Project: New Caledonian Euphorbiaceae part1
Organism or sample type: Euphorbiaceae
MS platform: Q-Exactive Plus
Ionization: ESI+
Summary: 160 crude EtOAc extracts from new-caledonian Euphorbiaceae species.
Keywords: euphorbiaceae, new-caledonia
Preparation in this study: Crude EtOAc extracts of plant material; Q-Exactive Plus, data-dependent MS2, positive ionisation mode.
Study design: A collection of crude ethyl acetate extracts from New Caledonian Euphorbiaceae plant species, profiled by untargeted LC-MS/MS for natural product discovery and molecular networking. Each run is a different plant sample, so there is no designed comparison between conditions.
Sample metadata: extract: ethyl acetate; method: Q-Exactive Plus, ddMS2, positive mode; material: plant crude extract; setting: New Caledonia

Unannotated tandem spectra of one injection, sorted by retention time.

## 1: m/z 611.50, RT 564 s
<mz_values>111.0445 135.1171 163.1121 165.0913 166.0947 181.1226 182.1262 203.1072 204.1105 217.1228</mz_values>
<intensity_values>203 60 75 999 412 145 76 80 51 76</intensity_values>

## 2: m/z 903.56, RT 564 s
<mz_values>465.2284 493.2647 503.2447 521.2556 537.2504 538.2573 539.2612 547.2344 565.2452 566.2491</mz_values>
<intensity_values>167 160 708 414 864 999 167 264 725 184</intensity_values>

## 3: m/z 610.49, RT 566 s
<mz_values>57.0707 111.0445 135.1171 145.1014 163.1121 165.0913 166.0946 181.1225 203.1069 217.1226</mz_values>
<intensity_values>44 194 60 40 81 999 130 151 80 74</intensity_values>

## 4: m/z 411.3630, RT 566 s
<mz_values>69.0706 81.0704 83.0862 95.0860 97.0653 97.1017 109.0652 109.1016 121.1013 123.0807</mz_values>
<intensity_values>303 158 150 178 999 109 975 201 99 94</intensity_values>

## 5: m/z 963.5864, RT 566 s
<mz_values>551.2316 579.2634 591.2634 597.2761 607.2585 625.2687 626.2736 635.2532 667.2797 685.2902</mz_values>
<intensity_values>290 812 261 405 999 838 285 648 659 850</intensity_values>

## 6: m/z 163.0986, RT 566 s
<mz_values>54.0348 80.0378 81.0456 95.0613 107.0863 121.0646 121.0768 122.0720 136.0876 163.0988</mz_values>
<intensity_values>902 64 599 122 101 93 54 999 586 841</intensity_values>

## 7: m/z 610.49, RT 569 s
<mz_values>95.0859 111.0443 135.1168 145.1012 163.1117 165.0910 166.0943 181.1223 203.1066 217.1222</mz_values>
<intensity_values>42 165 52 40 80 999 115 146 82 62</intensity_values>

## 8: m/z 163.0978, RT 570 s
<mz_values>54.0346 81.0452 95.0608 107.0858 121.0642 122.0715 135.1168 136.0869 140.0819 163.0978</mz_values>
<intensity_values>865 595 97 112 85 999 65 551 60 864</intensity_values>

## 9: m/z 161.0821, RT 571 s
<mz_values>63.9722 68.0501 79.0296 93.0451 105.0700 120.0558 121.0639 133.1013 134.0713 161.0824</mz_values>
<intensity_values>178 152 271 275 111 731 482 102 201 999</intensity_values>

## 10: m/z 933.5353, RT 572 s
<mz_values>491.2467 505.2190 517.2226 529.2233 532.2079 533.2585 545.2175 549.2534 559.2323 577.2430</mz_values>
<intensity_values>695 848 999 530 723 627 468 762 599 676</intensity_values>

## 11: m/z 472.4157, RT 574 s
<mz_values>57.0707 69.0707 83.0862 147.0807 149.0963 152.1071 164.1073 165.0914 194.1180 206.1180</mz_values>
<intensity_values>156 190 138 151 221 137 536 970 999 947</intensity_values>

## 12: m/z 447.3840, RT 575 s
<mz_values>57.0708 69.0707 71.0862 83.0862 135.0808 163.0757 163.1121 165.0914 177.0914 191.1073</mz_values>
<intensity_values>218 144 172 113 205 136 116 999 109 104</intensity_values>

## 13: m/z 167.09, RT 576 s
<mz_values>110.1050 124.0874 125.0826 138.0997 149.0600</mz_values>
<intensity_values>29 57 999 102 63</intensity_values>

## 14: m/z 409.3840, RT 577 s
<mz_values>69.0707 81.0706 95.0862 109.1017 121.1016 123.1173 135.1172 137.1328 141.0550 149.1330</mz_values>
<intensity_values>189 641 999 453 219 301 326 830 276 257</intensity_values>

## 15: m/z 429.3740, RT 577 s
<mz_values>57.0707 71.0863 85.1020 95.0862 149.0965 163.1122 165.0914 177.0912 191.1069 205.1230</mz_values>
<intensity_values>204 162 78 75 116 179 999 146 147 133</intensity_values>

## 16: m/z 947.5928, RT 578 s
<mz_values>535.2354 536.2405 549.2521 567.2625 595.2568 609.2723 610.2752 668.2853 669.2935 670.2968</mz_values>
<intensity_values>129 67 60 113 163 999 166 275 976 177</intensity_values>

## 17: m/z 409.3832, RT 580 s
<mz_values>69.0706 81.0704 95.0860 107.0857 109.1015 121.1015 123.1172 135.1169 137.1327 149.1326</mz_values>
<intensity_values>201 667 999 267 414 235 294 288 789 219</intensity_values>

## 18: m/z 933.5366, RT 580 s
<mz_values>490.2386 499.2133 517.2241 518.2303 527.2081 529.2241 545.2193 546.2234 573.2137 605.2406</mz_values>
<intensity_values>134 248 266 109 199 227 999 174 259 200</intensity_values>

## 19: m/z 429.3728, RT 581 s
<mz_values>57.0706 71.0861 85.1017 149.0961 163.1117 165.0910 166.0943 177.0908 191.1066 205.1224</mz_values>
<intensity_values>178 140 75 101 181 999 62 123 123 145</intensity_values>

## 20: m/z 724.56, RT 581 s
<mz_values>69.0704 81.0704 95.0859 111.0443 137.0597 165.0910 166.0943 199.1121 203.1066 217.1220</mz_values>
<intensity_values>50 66 58 53 287 999 107 57 100 56</intensity_values>

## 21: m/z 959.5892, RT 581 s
<mz_values>557.2551 575.2655 587.2653 593.2787 603.2604 604.2637 621.2718 631.2555 663.2821 681.2916</mz_values>
<intensity_values>172 248 242 96 999 185 157 444 286 126</intensity_values>

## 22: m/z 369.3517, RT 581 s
<mz_values>81.0704 83.0861 95.0859 109.1014 123.1170 133.1013 135.1167 147.1168 149.1325 161.1324</mz_values>
<intensity_values>521 302 664 712 302 276 525 999 298 654</intensity_values>

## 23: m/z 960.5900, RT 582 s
<mz_values>557.2551 575.2662 587.2655 603.2604 604.2639 621.2684 631.2552 632.2582 663.2816 664.2851</mz_values>
<intensity_values>193 260 256 999 538 185 430 247 269 163</intensity_values>

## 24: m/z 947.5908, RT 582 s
<mz_values>507.2403 535.2350 536.2409 567.2619 595.2554 609.2709 610.2740 668.2841 669.2919 670.2950</mz_values>
<intensity_values>82 209 73 123 316 999 165 293 844 142</intensity_values>

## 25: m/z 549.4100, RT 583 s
<mz_values>69.0705 95.0859 107.0858 119.0856 121.1013 133.0648 133.1012 145.1011 157.1011 284.1274</mz_values>
<intensity_values>710 900 623 999 795 708 667 740 647 584</intensity_values>

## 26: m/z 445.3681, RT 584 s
<mz_values>57.0707 69.0705 71.0862 81.0705 83.0861 95.0861 97.1017 107.0859 109.1015 139.0755</mz_values>
<intensity_values>518 716 364 497 617 500 411 261 336 999</intensity_values>

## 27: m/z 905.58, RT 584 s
<mz_values>493.2239 494.2275 532.2435 553.2453 565.2454 566.2497 579.2245 580.2278 626.2740 627.2778</mz_values>
<intensity_values>579 255 189 281 241 187 999 509 634 371</intensity_values>

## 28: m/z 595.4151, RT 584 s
<mz_values>69.0706 81.0704 95.0860 107.0859 119.0859 121.1015 133.0650 133.1014 145.1015 151.0755</mz_values>
<intensity_values>664 615 851 596 999 716 753 650 645 584</intensity_values>

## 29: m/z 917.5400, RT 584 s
<mz_values>487.2132 515.2089 517.2270 529.2261 533.2187 545.2191 561.2136 562.2166 589.2064 839.5106</mz_values>
<intensity_values>241 245 130 163 184 354 999 168 285 131</intensity_values>

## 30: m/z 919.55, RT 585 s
<mz_values>516.2119 545.2176 546.2216 547.2307 561.2131 562.2164 563.2211 590.2091 607.2553 608.2595</mz_values>
<intensity_values>243 205 310 192 492 999 371 259 367 200</intensity_values>

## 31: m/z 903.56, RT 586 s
<mz_values>493.2232 531.2401 547.2390 553.2446 559.2337 565.2452 575.2303 579.2235 625.2669 626.2736</mz_values>
<intensity_values>538 746 579 269 285 349 284 999 247 702</intensity_values>

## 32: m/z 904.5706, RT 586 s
<mz_values>493.2236 531.2414 547.2388 548.2415 553.2449 565.2458 579.2247 580.2283 625.2681 626.2744</mz_values>
<intensity_values>585 312 377 231 308 279 999 182 205 678</intensity_values>

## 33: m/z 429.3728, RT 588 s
<mz_values>57.0706 71.0861 85.1016 149.0958 163.1116 165.0909 175.1118 177.0909 191.1065 205.1221</mz_values>
<intensity_values>193 152 80 123 183 999 62 143 155 123</intensity_values>

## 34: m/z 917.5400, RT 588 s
<mz_values>515.2083 533.2188 543.2043 545.2198 547.2377 561.2136 562.2167 589.2084 607.2560 621.2361</mz_values>
<intensity_values>278 243 97 267 110 999 174 309 557 135</intensity_values>

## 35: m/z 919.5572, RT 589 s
<mz_values>534.2247 535.2331 547.2355 548.2412 562.2157 563.2278 581.2398 607.2560 608.2603 623.2488</mz_values>
<intensity_values>192 242 361 241 207 398 166 999 624 152</intensity_values>

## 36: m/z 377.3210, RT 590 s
<mz_values>57.0707 69.0706 81.0705 83.0861 95.0859 109.1015 157.1015 183.1169 251.1799 252.1871</mz_values>
<intensity_values>167 999 168 264 56 59 62 54 65 109</intensity_values>

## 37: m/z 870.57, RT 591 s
<mz_values>459.2181 460.2255 461.2331 492.2530 519.2393 531.2402 532.2469 533.2554 592.2687 593.2765</mz_values>
<intensity_values>150 54 31 34 68 35 39 999 332 973</intensity_values>

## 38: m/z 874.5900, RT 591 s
<mz_values>460.2224 461.2282 533.2563 534.2595 535.2626 536.2659 593.2752 594.2796 595.2837 596.2866</mz_values>
<intensity_values>124 143 311 864 830 169 402 999 932 212</intensity_values>

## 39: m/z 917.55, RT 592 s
<mz_values>515.2093 533.2200 545.2199 551.2313 561.2151 562.2178 579.2255 589.2099 621.2366 639.2469</mz_values>
<intensity_values>240 574 376 257 999 184 184 354 286 155</intensity_values>

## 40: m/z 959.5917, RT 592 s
<mz_values>547.2341 575.2669 587.2680 593.2798 603.2620 621.2723 622.2780 631.2582 663.2829 681.2934</mz_values>
<intensity_values>278 719 297 353 999 628 232 478 607 770</intensity_values>

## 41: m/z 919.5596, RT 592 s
<mz_values>533.2188 534.2216 535.2341 546.2219 547.2346 549.2531 561.2133 562.2170 607.2571 608.2634</mz_values>
<intensity_values>496 626 518 465 561 490 598 999 655 730</intensity_values>

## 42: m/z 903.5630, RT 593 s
<mz_values>503.2475 519.2415 531.2412 537.2532 547.2355 549.2525 565.2458 591.2623 592.2664 609.2726</mz_values>
<intensity_values>396 518 999 539 638 397 552 770 405 441</intensity_values>

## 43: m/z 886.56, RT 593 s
<mz_values>475.2124 503.2460 521.2609 531.2406 533.2579 549.2519 559.2352 591.2616 593.2792 609.2721</mz_values>
<intensity_values>346 822 385 953 359 999 564 633 340 831</intensity_values>

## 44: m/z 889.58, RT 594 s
<mz_values>503.2445 504.2481 531.2395 532.2426 533.2499 549.2489 550.2536 560.2375 592.2642 610.2740</mz_values>
<intensity_values>573 839 570 999 500 600 953 556 701 801</intensity_values>

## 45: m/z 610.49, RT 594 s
<mz_values>95.0859 111.0443 135.1167 145.1012 163.1115 165.0910 166.0943 181.1222 203.1067 217.1224</mz_values>
<intensity_values>44 181 65 47 68 999 130 164 77 64</intensity_values>

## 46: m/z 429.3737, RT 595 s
<mz_values>57.0707 71.0862 85.1018 149.0962 163.1118 164.0836 165.0912 177.0914 191.1068 205.1225</mz_values>
<intensity_values>193 144 77 110 144 71 999 132 127 140</intensity_values>

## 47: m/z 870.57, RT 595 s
<mz_values>459.2181 460.2251 461.2339 492.2525 519.2391 531.2405 532.2466 533.2555 592.2687 593.2765</mz_values>
<intensity_values>135 57 29 35 66 29 33 999 333 963</intensity_values>

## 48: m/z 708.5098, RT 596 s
<mz_values>57.0705 383.1398 439.2025 440.2058 495.2650 496.2683 551.3276 552.3310</mz_values>
<intensity_values>53 116 483 89 999 188 114 28</intensity_values>

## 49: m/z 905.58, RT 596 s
<mz_values>503.2445 521.2571 532.2421 533.2567 549.2503 550.2536 567.2603 577.2444 609.2696 627.2856</mz_values>
<intensity_values>233 292 213 337 999 219 260 527 435 174</intensity_values>

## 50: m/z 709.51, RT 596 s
<mz_values>57.0706 383.1397 384.1439 439.2026 440.2060 495.2648 496.2685 497.2728 551.3273 552.3309</mz_values>
<intensity_values>59 158 36 502 214 999 513 41 115 62</intensity_values>

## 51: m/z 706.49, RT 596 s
<mz_values>57.0706 64.0509 383.1400 439.2028 440.2059 495.2652 496.2683 551.3277</mz_values>
<intensity_values>51 37 138 536 49 999 110 121</intensity_values>

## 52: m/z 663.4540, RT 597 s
<mz_values>57.0705 327.0772 383.1401 384.1422 439.2027 440.2058 495.2652 496.2683 551.3267</mz_values>
<intensity_values>126 98 453 30 999 98 923 96 29</intensity_values>

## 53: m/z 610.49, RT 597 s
<mz_values>111.0446 125.0602 135.1172 145.1016 163.1122 165.0915 166.0948 181.1227 203.1073 217.1230</mz_values>
<intensity_values>184 39 62 39 77 999 118 152 88 65</intensity_values>

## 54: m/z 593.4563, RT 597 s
<mz_values>327.1565 459.2189 460.2252 461.2338 505.2196 506.2282 533.2565 534.2601 564.2417 593.4557</mz_values>
<intensity_values>28 18 78 58 28 14 399 128 17 999</intensity_values>

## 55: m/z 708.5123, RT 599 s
<mz_values>57.0707 64.0127 383.1411 439.2037 440.2073 495.2663 496.2699 551.3283</mz_values>
<intensity_values>53 31 108 463 80 999 174 133</intensity_values>

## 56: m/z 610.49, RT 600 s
<mz_values>111.0442 135.1167 145.1008 163.1115 165.0907 166.0941 181.1219 203.1064 217.1219 333.2032</mz_values>
<intensity_values>182 59 43 75 999 116 162 83 68 134</intensity_values>

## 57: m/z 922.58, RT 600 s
<mz_values>473.2331 515.2429 531.2384 533.2535 559.2333 825.5297 826.5329 843.5392 844.5425 854.5285</mz_values>
<intensity_values>352 475 502 295 446 553 576 866 999 355</intensity_values>

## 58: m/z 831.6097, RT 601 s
<mz_values>134.0337 147.0414 259.1662 317.1720 318.1796 319.1840 452.3610 536.4187 565.3099 831.6096</mz_values>
<intensity_values>46 589 44 67 658 52 51 43 46 999</intensity_values>

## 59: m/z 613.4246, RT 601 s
<mz_values>55.0549 81.0703 93.0701 95.0857 105.0699 107.0856 109.1013 119.0855 121.1012 145.1012</mz_values>
<intensity_values>542 516 874 864 539 772 514 999 774 504</intensity_values>

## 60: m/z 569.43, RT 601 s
<mz_values>93.0701 95.0858 105.0700 107.0856 109.1012 119.0855 121.1011 133.1009 145.1010 157.1009</mz_values>
<intensity_values>459 706 628 801 461 999 538 452 521 446</intensity_values>

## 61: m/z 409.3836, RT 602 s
<mz_values>69.0705 81.0704 95.0860 107.0859 109.1015 121.1014 123.1170 135.1169 137.1326 149.1325</mz_values>
<intensity_values>217 565 999 240 639 380 358 279 550 298</intensity_values>

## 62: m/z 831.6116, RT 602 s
<mz_values>134.0340 147.0416 148.0449 317.1726 318.1801 319.1836 452.3614 536.4219 537.4248 831.6114</mz_values>
<intensity_values>85 912 71 86 999 267 89 67 55 965</intensity_values>

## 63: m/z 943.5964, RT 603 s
<mz_values>531.2391 532.2440 567.2609 591.2592 592.2668 605.2755 606.2789 664.2891 665.2963 666.2992</mz_values>
<intensity_values>105 57 58 48 46 999 169 271 993 159</intensity_values>

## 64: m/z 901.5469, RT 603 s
<mz_values>489.1920 490.1968 491.2066 519.2397 563.2288 564.2318 579.2638 622.2415 623.2495 624.2523</mz_values>
<intensity_values>54 43 38 53 999 176 66 125 462 76</intensity_values>

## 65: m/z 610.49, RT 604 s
<mz_values>57.0706 95.0859 111.0444 135.1169 163.1119 165.0911 166.0944 181.1224 203.1067 217.1224</mz_values>
<intensity_values>36 37 158 47 81 999 125 164 73 62</intensity_values>

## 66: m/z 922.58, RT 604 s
<mz_values>473.2328 515.2441 531.2388 559.2339 825.5306 826.5337 843.5400 844.5444 853.5243 854.5273</mz_values>
<intensity_values>427 539 602 434 542 577 802 999 428 455</intensity_values>

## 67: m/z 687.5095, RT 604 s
<mz_values>165.0909 201.0909 202.0987 203.1065 204.1147 218.1165 232.1330 467.3882 468.3913 485.4223</mz_values>
<intensity_values>86 280 237 999 228 92 270 638 145 119</intensity_values>

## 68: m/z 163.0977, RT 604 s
<mz_values>54.0345 80.0375 81.0452 95.0607 107.0857 121.0641 122.0714 123.0799 136.0869 163.0979</mz_values>
<intensity_values>900 73 621 106 128 85 999 62 611 957</intensity_values>

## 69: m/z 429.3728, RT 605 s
<mz_values>57.0706 71.0861 85.1016 149.0961 163.1117 164.0829 165.0909 177.0909 191.1065 205.1219</mz_values>
<intensity_values>173 149 91 108 142 68 999 129 125 133</intensity_values>

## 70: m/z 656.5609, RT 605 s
<mz_values>71.0861 99.0807 151.0752 165.0909 166.0942 181.1222 189.1272 203.1065 217.1221 218.1254</mz_values>
<intensity_values>122 135 73 672 63 236 41 207 999 146</intensity_values>

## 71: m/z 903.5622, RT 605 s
<mz_values>501.2284 519.2407 531.2390 547.2337 548.2366 557.2184 565.2465 575.2286 607.2548 625.2650</mz_values>
<intensity_values>216 293 314 999 202 142 393 352 317 225</intensity_values>

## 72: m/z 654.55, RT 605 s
<mz_values>71.0861 99.0807 151.0752 165.0909 181.1221 189.1276 203.1065 217.1221 218.1254 315.1959</mz_values>
<intensity_values>109 142 73 578 140 44 208 999 51 43</intensity_values>

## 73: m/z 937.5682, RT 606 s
<mz_values>465.2283 466.2333 501.2287 503.2440 537.2496 547.2330 565.2441 581.2788 805.5627 850.5577</mz_values>
<intensity_values>999 192 436 807 214 210 210 192 356 452</intensity_values>

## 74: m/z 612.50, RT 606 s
<mz_values>71.0860 99.0807 111.0442 165.0908 166.0941 167.0964 181.1221 203.1065 217.1220 218.1254</mz_values>
<intensity_values>104 61 98 999 404 82 93 111 424 91</intensity_values>

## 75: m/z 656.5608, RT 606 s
<mz_values>71.0860 99.0807 151.0750 165.0908 166.0941 181.1223 203.1063 204.1098 217.1220 218.1252</mz_values>
<intensity_values>131 155 93 659 102 163 197 53 999 213</intensity_values>

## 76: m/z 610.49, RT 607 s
<mz_values>57.0707 69.0706 111.0445 135.1170 163.1120 165.0913 166.0947 181.1226 203.1070 217.1227</mz_values>
<intensity_values>39 33 158 43 55 999 115 131 74 64</intensity_values>

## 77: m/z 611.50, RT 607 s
<mz_values>71.0863 111.0445 135.1171 163.1120 165.0913 166.0946 181.1226 182.1263 203.1071 217.1227</mz_values>
<intensity_values>47 120 37 53 999 286 98 45 68 154</intensity_values>

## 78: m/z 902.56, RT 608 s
<mz_values>491.2072 519.2433 521.2176 531.2408 547.2357 563.2294 564.2351 575.2298 591.2614 592.2649</mz_values>
<intensity_values>196 158 160 186 345 256 123 130 999 212</intensity_values>

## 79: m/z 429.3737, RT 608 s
<mz_values>57.0706 71.0862 85.1017 95.0859 149.0962 163.1119 165.0911 177.0912 191.1069 205.1226</mz_values>
<intensity_values>193 152 67 67 112 163 999 136 145 142</intensity_values>

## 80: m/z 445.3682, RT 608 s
<mz_values>57.0706 69.0705 71.0862 83.0861 97.1016 151.0754 167.0703 179.0703 201.0911 445.3682</mz_values>
<intensity_values>694 999 563 693 606 831 461 705 640 605</intensity_values>

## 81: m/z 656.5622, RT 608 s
<mz_values>71.0861 99.0809 149.0962 151.0756 165.0912 166.0947 181.1225 203.1065 217.1225 218.1257</mz_values>
<intensity_values>107 107 47 85 856 126 191 184 999 151</intensity_values>

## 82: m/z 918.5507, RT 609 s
<mz_values>487.2134 489.1916 502.2388 531.2460 533.2230 547.2349 548.2421 607.2558 608.2591 885.5537</mz_values>
<intensity_values>65 192 66 86 87 245 304 999 186 83</intensity_values>

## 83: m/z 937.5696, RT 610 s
<mz_values>465.2294 501.2290 503.2451 504.2496 537.2499 547.2336 565.2462 805.5630 806.5686 850.5605</mz_values>
<intensity_values>999 399 891 215 253 263 232 288 241 443</intensity_values>

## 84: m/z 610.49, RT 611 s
<mz_values>95.0860 111.0444 135.1169 145.1012 163.1117 165.0911 166.0944 181.1224 203.1068 217.1224</mz_values>
<intensity_values>37 151 49 37 60 999 117 146 74 62</intensity_values>

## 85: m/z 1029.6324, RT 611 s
<mz_values>627.2966 645.3077 657.3080 663.3187 673.3028 674.3053 691.3135 701.2977 733.3241 751.3333</mz_values>
<intensity_values>169 260 271 114 999 173 156 469 287 149</intensity_values>

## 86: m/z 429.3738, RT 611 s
<mz_values>57.0707 71.0863 85.1018 95.0861 149.0964 163.1120 165.0914 177.0914 191.1070 205.1228</mz_values>
<intensity_values>175 135 66 63 122 156 999 118 126 129</intensity_values>

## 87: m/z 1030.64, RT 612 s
<mz_values>627.2961 645.3077 657.3073 658.3115 673.3028 674.3058 701.2979 702.3008 733.3241 734.3268</mz_values>
<intensity_values>210 299 252 175 999 597 459 312 254 200</intensity_values>

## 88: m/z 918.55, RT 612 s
<mz_values>503.2514 531.2430 548.2461 559.2355 561.2137 562.2181 579.2238 591.2637 607.2571 608.2601</mz_values>
<intensity_values>226 483 206 246 328 199 345 314 999 233</intensity_values>

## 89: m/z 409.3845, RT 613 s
<mz_values>64.0216 69.0707 81.0706 95.0862 109.1017 121.1017 123.1174 135.1172 137.1329 149.1330</mz_values>
<intensity_values>309 309 581 999 738 473 478 321 633 368</intensity_values>

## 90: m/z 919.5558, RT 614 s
<mz_values>491.2476 503.2475 531.2433 547.2336 548.2430 549.2513 563.2701 591.2648 607.2574 608.2606</mz_values>
<intensity_values>259 286 317 274 375 203 307 243 999 609</intensity_values>

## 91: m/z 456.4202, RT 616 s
<mz_values>57.0706 60.0451 81.0704 93.0703 95.0859 107.0859 109.1015 147.1168 161.1324 456.4207</mz_values>
<intensity_values>34 136 209 44 55 37 37 35 32 999</intensity_values>

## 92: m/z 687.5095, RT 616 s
<mz_values>151.0754 165.0908 201.0909 202.0989 203.1066 204.1143 232.1330 467.3885 468.3903 485.4224</mz_values>
<intensity_values>142 89 302 187 999 182 206 620 119 82</intensity_values>

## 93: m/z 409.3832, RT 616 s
<mz_values>69.0706 81.0706 95.0861 109.1017 121.1017 123.1172 135.1172 137.1328 149.1328 231.2110</mz_values>
<intensity_values>228 554 999 540 336 373 278 648 283 265</intensity_values>

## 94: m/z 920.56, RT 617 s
<mz_values>491.2456 492.2509 503.2451 518.2305 519.2730 535.2656 563.2673 564.2704 591.2626 608.2576</mz_values>
<intensity_values>686 417 441 331 380 469 999 495 401 285</intensity_values>

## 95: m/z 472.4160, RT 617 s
<mz_values>58.0296 71.0863 81.0705 95.0859 159.1172 161.1331 395.3671 454.4054 455.4089 472.4160</mz_values>
<intensity_values>216 95 225 129 114 96 117 999 227 950</intensity_values>

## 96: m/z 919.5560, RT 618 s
<mz_values>475.2108 477.2725 491.2451 503.2465 518.2314 519.2853 531.2399 535.2654 563.2672 591.2621</mz_values>
<intensity_values>245 316 691 440 472 360 275 407 999 351</intensity_values>

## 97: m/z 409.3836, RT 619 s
<mz_values>69.0704 81.0704 95.0859 107.0859 109.1014 121.1013 123.1169 135.1168 137.1324 149.1324</mz_values>
<intensity_values>238 560 999 259 558 392 376 298 687 355</intensity_values>

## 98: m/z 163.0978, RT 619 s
<mz_values>54.0346 64.0964 81.0453 95.0607 107.0858 113.9643 121.0641 122.0715 136.0870 163.0980</mz_values>
<intensity_values>941 104 552 144 116 70 81 999 564 980</intensity_values>

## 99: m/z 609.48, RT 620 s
<mz_values>165.0906 323.1635 324.1673 341.1731 342.1771 547.4455 548.4496 590.4635 591.4668 609.4772</mz_values>
<intensity_values>359 172 195 69 69 166 112 999 469 278</intensity_values>

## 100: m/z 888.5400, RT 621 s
<mz_values>477.1909 533.2579 537.2115 549.2139 550.2154 551.2238 581.2018 593.2759 609.2331 610.2411</mz_values>
<intensity_values>572 229 257 554 145 305 999 225 291 469</intensity_values>

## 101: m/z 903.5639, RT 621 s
<mz_values>501.2282 515.2473 519.2388 531.2397 537.2523 547.2324 565.2448 575.2247 607.2548 625.2657</mz_values>
<intensity_values>259 210 533 666 217 999 368 411 454 269</intensity_values>

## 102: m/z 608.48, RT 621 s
<mz_values>165.0910 323.1641 324.1677 341.1746 546.4428 547.4478 589.4615 590.4648 591.4689 608.4753</mz_values>
<intensity_values>74 375 115 144 165 136 999 753 75 416</intensity_values>

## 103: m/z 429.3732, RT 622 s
<mz_values>57.0706 71.0861 85.1016 95.0859 149.0961 163.1116 165.0910 177.0908 191.1065 205.1220</mz_values>
<intensity_values>186 151 94 72 117 177 999 149 156 122</intensity_values>

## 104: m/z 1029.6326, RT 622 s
<mz_values>617.2761 645.3070 657.3076 663.3183 673.3024 691.3121 692.3171 701.2967 733.3235 751.3337</mz_values>
<intensity_values>261 639 228 378 999 555 278 549 558 902</intensity_values>

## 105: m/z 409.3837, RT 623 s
<mz_values>69.0705 81.0704 95.0860 107.0859 109.1013 121.1015 123.1168 135.1167 137.1323 149.1326</mz_values>
<intensity_values>230 511 999 274 476 324 336 219 494 273</intensity_values>

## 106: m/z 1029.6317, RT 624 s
<mz_values>645.3082 646.3119 673.3036 674.3063 691.3132 692.3171 701.2979 733.3245 751.3337 752.3391</mz_values>
<intensity_values>734 451 999 624 751 466 536 465 714 535</intensity_values>

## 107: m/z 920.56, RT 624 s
<mz_values>477.2732 491.2452 492.2495 503.2456 518.2311 519.2730 535.2372 563.2678 564.2724 595.2554</mz_values>
<intensity_values>513 999 534 430 468 506 492 704 459 298</intensity_values>

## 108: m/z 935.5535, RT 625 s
<mz_values>420.2313 461.2331 465.2286 503.2444 504.2503 507.2775 534.2286 535.2782 551.2575 579.2603</mz_values>
<intensity_values>150 219 343 999 443 151 295 237 200 505</intensity_values>

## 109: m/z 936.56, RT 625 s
<mz_values>461.2334 465.2286 493.2115 503.2452 504.2501 534.2288 535.2655 551.2709 579.2617 580.2650</mz_values>
<intensity_values>223 332 181 999 684 265 286 225 448 335</intensity_values>

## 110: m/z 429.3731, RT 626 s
<mz_values>57.0706 71.0861 85.1016 149.0961 163.1117 164.0830 165.0910 177.0909 191.1066 205.1223</mz_values>
<intensity_values>172 156 93 111 163 82 999 133 134 133</intensity_values>

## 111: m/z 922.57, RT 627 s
<mz_values>478.2657 491.2428 492.2478 493.2514 504.2487 520.2772 521.2875 536.2799 564.2697 565.2723</mz_values>
<intensity_values>468 566 999 804 382 448 434 435 606 648</intensity_values>

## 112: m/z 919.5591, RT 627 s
<mz_values>475.2114 477.2706 491.2445 492.2502 503.2454 505.2617 518.2310 519.2795 535.2781 563.2662</mz_values>
<intensity_values>310 518 999 218 387 227 424 671 442 743</intensity_values>

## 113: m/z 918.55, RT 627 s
<mz_values>475.2121 477.2717 491.2448 503.2456 505.2631 518.2309 519.2777 531.2396 535.2791 563.2659</mz_values>
<intensity_values>307 485 999 519 195 431 651 252 435 752</intensity_values>

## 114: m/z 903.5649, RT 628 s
<mz_values>460.2246 503.2485 515.2438 519.2392 531.2393 533.2558 559.2339 591.2603 592.2645 825.5303</mz_values>
<intensity_values>465 305 450 459 700 744 379 999 574 596</intensity_values>

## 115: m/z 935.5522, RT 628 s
<mz_values>420.2313 461.2343 465.2284 503.2448 504.2509 534.2271 535.2635 551.2563 579.2604 591.2615</mz_values>
<intensity_values>192 223 368 999 383 325 241 225 471 174</intensity_values>

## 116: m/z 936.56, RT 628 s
<mz_values>461.2335 465.2277 493.2086 503.2441 504.2493 534.2277 535.2641 551.2574 579.2620 580.2649</mz_values>
<intensity_values>249 341 199 999 743 323 290 235 459 300</intensity_values>

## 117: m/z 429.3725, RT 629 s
<mz_values>57.0707 71.0863 85.1018 95.0861 149.0963 163.1120 165.0913 177.0914 191.1070 205.1227</mz_values>
<intensity_values>170 130 73 68 95 141 999 137 125 133</intensity_values>

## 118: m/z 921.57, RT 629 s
<mz_values>477.2746 478.2753 491.2440 492.2478 504.2502 520.2852 535.2762 536.2665 563.2662 564.2689</mz_values>
<intensity_values>364 466 705 999 351 557 330 459 396 693</intensity_values>
